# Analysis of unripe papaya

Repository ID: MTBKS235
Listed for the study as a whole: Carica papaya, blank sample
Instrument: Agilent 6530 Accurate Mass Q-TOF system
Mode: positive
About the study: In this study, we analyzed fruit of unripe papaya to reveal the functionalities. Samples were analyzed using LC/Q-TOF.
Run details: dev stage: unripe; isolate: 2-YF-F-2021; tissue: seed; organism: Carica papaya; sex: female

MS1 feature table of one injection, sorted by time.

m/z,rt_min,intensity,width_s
520.336,27.77,2.6e3,5
128.022,27.78,1.2e3,19
223.988,27.81,1.8e3,38
318.189,27.83,2.1e3,7
223.985,27.83,1.6e3,2
182.963,27.88,1.2e3,5
237.182,27.90,1.5e3,5
402.187,27.90,1.5e3,5
480.304,27.91,1.5e3,5
228.194,27.94,1.6e3,31
285.153,27.96,3.1e3,7
69.070,27.96,2.3e3,5
199.167,27.97,3.4e3,7
152.044,27.97,1.2e3,4
478.289,27.99,2.3e3,5
171.147,28.01,1.6e3,74
59.051,28.03,1.4e3,12
194.116,28.04,1.8e3,8
228.195,28.09,1.2e3,2
117.091,28.13,1.3e3,16
240.128,28.15,1.2e3,6
125.985,28.17,2.5e3,84
223.987,28.17,1.5e3,7
223.987,28.32,1.5e3,7
240.130,28.34,1.3e3,8
111.009,28.39,1.9e3,35
433.238,28.42,2.8e3,5
416.212,28.43,2.7e3,5
171.145,28.43,1.2e3,3
446.249,28.44,3.3e3,6
473.262,28.44,1.3e3,5
453.162,28.44,1.2e3,2
473.258,28.45,1.6e3,2
114.090,28.51,2.0e3,58
112.006,28.52,1.5e3,10
258.276,28.54,2.5e3,6
228.193,28.57,1.9e3,30
69.070,28.58,3.6e3,6
217.177,28.59,3.2e3,7
129.126,28.60,1.9e3,8
112.118,28.61,2.3e3,7
286.155,28.61,1.5e3,2
301.129,28.61,1.4e3,4
415.207,28.71,1.5e3,7
237.113,28.73,1.4e3,4
223.986,28.73,1.8e3,19
117.090,28.74,1.2e3,15
163.036,28.75,1.5e3,4
237.109,28.75,1.3e3,7
210.182,28.78,1.2e3,3
240.128,28.81,1.2e3,2
270.170,28.84,1.3e3,3
171.147,28.86,1.5e3,21
532.343,28.88,2.5e3,5
353.265,28.88,2.3e3,8
228.193,28.88,2.0e3,21
537.299,28.88,1.4e3,6
240.132,28.88,1.2e3,3
171.146,28.89,2.2e3,33
496.335,28.92,3.4e3,5
228.195,28.92,1.5e3,3
262.199,28.92,1.2e3,5
171.099,28.93,3.5e3,5
111.042,28.93,1.9e3,6
111.009,28.93,1.4e3,23
172.099,28.94,1.2e3,2
129.053,28.95,2.4e3,5
195.103,28.95,1.7e3,7
225.090,28.96,1.5e3,6
215.160,28.97,1.6e3,4
302.227,28.99,1.2e3,6
240.132,29.00,1.2e3,2
302.230,29.02,1.5e3,8
112.006,29.06,1.7e3,35
261.107,29.08,3.1e3,95
240.129,29.09,1.3e3,9
302.230,29.13,1.2e3,2
231.158,29.15,1.5e3,3
223.987,29.17,1.5e3,18
237.182,29.18,1.5e3,7
332.117,29.20,2.8e3,5
298.080,29.20,1.8e3,6
281.048,29.20,1.7e3,4
299.080,29.20,1.2e3,2
315.090,29.22,2.0e3,6
224.061,29.22,1.2e3,6
302.230,29.23,1.4e3,5
353.208,29.23,1.3e3,5
223.987,29.24,1.5e3,5
107.068,29.24,1.3e3,3
522.353,29.25,2.3e3,6
302.228,29.27,1.2e3,5
559.388,29.27,1.7e3,7
59.051,29.29,1.2e3,5
414.224,29.32,1.6e3,6
221.116,29.33,3.7e3,6
270.169,29.33,1.2e3,12
537.377,29.34,3.5e3,7
537.878,29.37,1.8e3,5
59.051,29.37,1.2e3,5
112.006,29.39,1.3e3,9
200.202,29.40,1.9e3,1
515.869,29.42,2.7e3,4
304.296,29.42,2.5e3,13
515.863,29.42,3.3e3,5
271.317,29.42,1.6e3,6
200.198,29.43,2.3e3,5
125.985,29.43,1.9e3,43
516.364,29.44,1.3e3,7
223.987,29.46,1.3e3,14
253.179,29.50,2.1e3,5
112.006,29.52,1.5e3,38
168.048,29.55,2.0e3,13
143.000,29.57,1.3e3,16
280.260,29.59,1.3e3,6
172.097,29.60,1.4e3,15
59.050,29.61,1.6e3,2
172.094,29.61,1.2e3,2
168.050,29.62,1.4e3,1
111.009,29.62,1.4e3,35
270.311,29.62,1.2e3,3
427.309,29.63,1.2e3,8
142.999,29.64,1.2e3,6
320.241,29.65,1.3e3,5
168.048,29.66,1.7e3,3
199.167,29.66,1.8e3,11
111.116,29.67,1.3e3,12
236.218,29.69,1.8e3,1
172.096,29.70,1.5e3,6
236.220,29.71,2.3e3,4
270.168,29.71,1.2e3,5
440.811,29.71,1.2e3,5
219.193,29.71,3.2e3,7
117.089,29.72,1.2e3,4
168.049,29.75,1.9e3,55
304.297,29.76,1.8e3,12
149.058,29.77,3.6e3,6
836.587,29.77,1.9e3,8
142.998,29.77,1.2e3,5
197.095,29.79,1.3e3,7
284.184,29.79,2.7e3,5
418.796,29.80,1.5e3,7
419.306,29.81,1.5e3,8
270.169,29.81,1.2e3,5
320.243,29.82,1.3e3,3
304.294,29.82,1.4e3,2
320.238,29.84,1.2e3,6
199.167,29.86,1.5e3,14
396.784,29.88,1.9e3,6
127.106,29.88,1.8e3,1
793.565,29.88,1.7e3,7
449.822,29.91,1.4e3,1
59.052,29.96,1.2e3,8
304.296,29.96,1.4e3,12
437.369,29.98,1.3e3,6
143.000,29.99,1.6e3,3
427.813,29.99,1.2e3,10
383.285,30.00,3.3e3,7
286.234,30.00,1.4e3,5
383.786,30.01,1.2e3,2
471.336,30.03,1.5e3,14
355.223,30.07,1.3e3,5
705.513,30.08,3.3e3,7
338.216,30.08,1.3e3,4
425.205,30.09,1.6e3,4
419.301,30.10,2.0e3,4
261.108,30.10,3.5e3,49
172.097,30.10,1.2e3,11
229.141,30.12,2.9e3,6
304.296,30.16,1.4e3,19
386.194,30.17,1.7e3,4
59.052,30.20,1.3e3,8
617.461,30.29,2.9e3,7
449.323,30.30,1.4e3,18
267.169,30.32,2.0e3,4
59.053,30.32,1.3e3,9
267.171,30.34,2.2e3,4
208.177,30.41,1.2e3,4
172.097,30.46,1.6e3,14
419.310,30.47,1.6e3,15
130.050,30.49,1.2e3,13
270.169,30.49,1.3e3,13
59.052,30.51,1.4e3,13
268.179,30.52,1.3e3,3
316.280,30.55,1.6e3,6
171.147,30.56,1.9e3,44
199.167,30.57,1.2e3,16
405.297,30.63,1.4e3,26
240.130,30.66,1.2e3,16
616.458,30.66,1.2e3,14
112.006,30.67,1.2e3,8
141.957,30.69,1.2e3,32
441.354,30.70,3.3e3,8
207.169,30.71,1.7e3,10
130.048,30.71,1.2e3,2
337.215,30.72,1.5e3,5
427.311,30.72,1.3e3,16
219.175,30.72,1.2e3,9
258.241,30.72,1.2e3,8
337.211,30.73,1.8e3,3
125.986,30.77,1.2e3,4
240.130,30.78,1.2e3,13
258.243,30.79,1.2e3,4
358.120,30.79,1.3e3,2
279.230,30.79,1.4e3,5
427.316,30.79,1.2e3,2
449.324,30.79,1.2e3,7
397.332,30.80,2.8e3,7
358.117,30.80,1.7e3,4
379.302,30.81,1.3e3,8
328.079,30.81,2.0e3,5
270.167,30.82,1.5e3,3
279.228,30.84,1.5e3,3
193.144,30.85,1.4e3,12
258.240,30.85,1.3e3,4
304.296,30.87,1.3e3,7
168.048,30.87,1.2e3,28
428.370,30.89,2.3e3,4
353.302,30.92,1.8e3,4
172.096,30.92,1.4e3,16
270.169,30.93,1.3e3,7
309.280,30.93,1.2e3,7
279.157,30.93,1.2e3,14
441.339,30.94,1.2e3,6
240.131,30.94,1.2e3,13
171.146,30.96,2.1e3,14
199.168,30.97,1.2e3,19
117.091,30.97,1.2e3,10
230.244,30.98,1.2e3,15
264.252,31.00,2.4e3,3
172.096,31.00,1.5e3,5
427.309,31.00,1.3e3,8
59.054,31.00,1.2e3,8
264.250,31.01,2.2e3,7
270.169,31.01,1.4e3,9
449.325,31.05,1.2e3,9
117.092,31.09,1.2e3,1
127.023,31.09,1.8e3,16
157.085,31.11,1.2e3,1
285.334,31.11,1.8e3,2
317.194,31.12,2.1e3,6
89.059,31.12,1.3e3,3
457.274,31.13,2.4e3,5
473.248,31.13,1.5e3,6
427.311,31.13,1.2e3,6
493.344,31.13,3.1e3,4
436.294,31.14,1.2e3,7
466.333,31.14,3.3e3,5
257.188,31.15,1.3e3,7
285.332,31.17,2.4e3,8
493.347,31.17,2.0e3,3
172.096,31.17,1.5e3,11
391.281,31.17,1.2e3,36
235.167,31.18,2.8e3,6
247.224,31.19,1.9e3,6
427.312,31.20,1.3e3,5
59.053,31.20,1.2e3,6
249.184,31.22,2.6e3,5
296.228,31.22,1.2e3,2
277.215,31.22,1.2e3,4
277.212,31.22,1.2e3,7
279.159,31.24,1.3e3,10
405.297,31.25,1.2e3,20
247.225,31.28,1.2e3,7
427.309,31.34,1.4e3,2
270.170,31.36,1.6e3,18
484.380,31.37,1.2e3,40
112.086,31.37,1.2e3,6
295.225,31.47,3.5e3,6
130.049,31.48,1.3e3,28
304.296,31.50,1.3e3,3
117.091,31.51,1.2e3,39
399.248,31.52,1.9e3,5
59.054,31.52,1.2e3,21
270.169,31.52,1.4e3,16
391.281,31.52,1.2e3,10
358.365,31.54,1.7e3,4
261.239,31.57,2.1e3,21
453.321,31.57,1.3e3,12
127.022,31.59,1.3e3,30
240.129,31.61,1.2e3,4
149.022,31.61,1.2e3,8
207.165,31.61,1.2e3,2
427.311,31.62,1.2e3,14
405.296,31.68,1.4e3,14
270.166,31.68,1.4e3,3
149.024,31.70,1.3e3,2
298.178,31.70,1.4e3,4
59.054,31.70,1.4e3,10
279.157,31.71,1.7e3,17
427.315,31.71,1.2e3,4
277.188,31.72,1.6e3,2
240.131,31.72,1.2e3,11
205.140,31.72,1.2e3,8
391.281,31.72,1.4e3,9
237.112,31.73,1.5e3,4
151.036,31.73,1.2e3,3
310.198,31.74,1.2e3,5
330.261,31.74,3.7e3,24
304.297,31.75,1.2e3,19
528.406,31.75,1.2e3,10
391.282,31.77,1.3e3,4
172.099,31.78,1.7e3,5
270.166,31.78,1.2e3,4
279.158,31.79,1.9e3,9
313.236,31.80,1.3e3,9
112.085,31.81,1.3e3,15
522.246,31.82,1.4e3,4
344.277,31.85,1.3e3,22
449.327,31.85,1.2e3,20
427.311,31.88,1.2e3,17
240.130,31.88,1.3e3,7
391.284,31.93,1.3e3,10
207.169,31.94,1.7e3,6
185.114,31.94,1.5e3,4
172.096,31.95,1.8e3,17
129.054,31.95,1.4e3,6
130.157,31.95,1.3e3,6
185.117,31.96,1.7e3,4
290.230,31.96,1.7e3,4
279.160,31.98,1.5e3,2
230.242,31.98,1.2e3,3
130.050,31.98,1.3e3,15
416.277,31.98,1.3e3,6
281.169,31.98,1.2e3,4
353.208,31.99,2.5e3,5
304.297,32.00,1.3e3,8
228.194,32.01,2.1e3,72
391.282,32.04,1.5e3,10
421.150,32.05,1.5e3,7
298.081,32.05,3.1e3,5
411.091,32.05,1.7e3,5
284.326,32.05,1.4e3,1
401.206,32.05,1.3e3,5
297.238,32.06,1.2e3,2
281.049,32.06,1.9e3,5
207.031,32.06,1.3e3,5
299.080,32.06,1.7e3,6
420.150,32.07,3.4e3,6
149.040,32.07,2.5e3,5
167.054,32.08,2.2e3,6
223.062,32.08,3.6e3,6
381.107,32.08,1.7e3,6
117.092,32.08,1.4e3,10
375.195,32.09,1.4e3,1
427.064,32.10,1.3e3,6
118.085,32.11,1.3e3,3
149.030,32.12,1.5e3,3
420.314,32.12,1.4e3,16
273.185,32.13,1.3e3,3
270.165,32.14,1.3e3,2
391.281,32.15,1.6e3,6
228.197,32.16,2.5e3,2
284.328,32.18,1.3e3,13
529.386,32.19,1.2e3,7
468.385,32.23,1.2e3,7
427.310,32.25,1.2e3,12
512.410,32.25,1.2e3,27
405.298,32.26,1.4e3,15
383.204,32.26,1.4e3,3
361.219,32.28,3.1e3,5
392.270,32.28,1.6e3,6
378.246,32.28,1.3e3,6
130.050,32.29,1.6e3,28
240.130,32.29,1.3e3,19
468.385,32.30,1.3e3,15
228.196,32.30,2.2e3,10
117.090,32.30,1.4e3,4
297.239,32.30,1.6e3,13
172.097,32.31,2.0e3,27
507.364,32.31,1.3e3,6
230.245,32.32,1.2e3,2
270.169,32.33,1.5e3,16
563.271,32.34,1.3e3,4
405.297,32.36,1.3e3,14
431.389,32.42,2.5e3,5
452.316,32.44,2.2e3,5
485.357,32.45,1.7e3,3
59.056,32.45,1.6e3,15
229.232,32.46,2.8e3,6
297.241,32.46,2.5e3,4
281.165,32.47,1.4e3,4
57.070,32.48,2.4e3,5
297.238,32.49,2.4e3,3
117.090,32.49,1.2e3,10
274.185,32.49,2.6e3,6
223.094,32.49,1.4e3,3
230.244,32.50,1.2e3,13
391.281,32.50,1.8e3,26
279.287,32.50,2.3e3,3
278.247,32.51,1.8e3,6
223.097,32.52,1.4e3,1
463.338,32.54,1.9e3,4
424.360,32.56,1.3e3,24
452.318,32.56,2.3e3,12
297.240,32.57,3.0e3,9
463.841,32.57,1.2e3,1
280.293,32.62,1.6e3,5
121.030,32.62,2.5e3,6
679.317,32.63,1.4e3,6
